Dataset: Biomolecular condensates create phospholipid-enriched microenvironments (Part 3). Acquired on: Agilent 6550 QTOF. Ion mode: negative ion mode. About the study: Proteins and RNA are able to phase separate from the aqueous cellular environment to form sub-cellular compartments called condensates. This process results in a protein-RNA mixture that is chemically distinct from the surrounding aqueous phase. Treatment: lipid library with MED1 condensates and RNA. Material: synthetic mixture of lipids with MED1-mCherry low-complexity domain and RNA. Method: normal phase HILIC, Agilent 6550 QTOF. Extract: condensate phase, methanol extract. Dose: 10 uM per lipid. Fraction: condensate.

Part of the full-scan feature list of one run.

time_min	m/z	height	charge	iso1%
2.70	374.054	1.7e4	-	-
2.70	290.021	1.4e4	-	-
2.70	306.101	1.0e4	-	-
2.72	665.354	4.3e4	-	-
2.72	124.992	4.1e4	-	-
2.72	75.045	3.8e4	-	-
2.72	554.273	3.4e4	-	-
2.72	399.055	2.9e4	-	-
2.72	198.977	2.5e4	-	-
2.72	495.151	2.4e4	-	-
2.72	413.071	2.2e4	-	-
2.72	319.113	2.2e4	-	-
2.72	427.088	2.1e4	-	-
2.72	135.066	2.0e4	-	-
2.72	110.959	1.8e4	-	-
2.72	255.036	1.7e4	-	-
2.72	650.403	1.6e4	-	-
2.72	237.134	1.6e4	-	-
2.72	174.042	1.6e4	-	-
2.72	225.047	1.6e4	-	-
2.72	405.145	1.5e4	-	-
2.72	163.990	1.3e4	-	-
2.74	318.982	5.2e4	-	-
2.74	251.071	5.0e4	-	-
2.74	486.974	4.5e4	-	-
2.74	345.075	3.9e4	-	-
2.74	163.025	3.2e4	-	-
2.74	135.030	3.1e4	-	-
2.74	470.981	2.8e4	-	-
2.74	228.043	2.6e4	-	-
2.74	336.990	2.5e4	-	-
2.74	385.039	2.5e4	-	-
2.74	629.247	2.5e4	-	-
2.74	437.239	2.5e4	-	-
2.74	495.280	2.5e4	-	-
2.74	379.192	2.4e4	-	-
2.74	186.003	2.3e4	-	-
2.74	269.050	2.3e4	-	-
2.74	321.156	1.8e4	-	-
2.74	1293.798	1.8e4	-	-
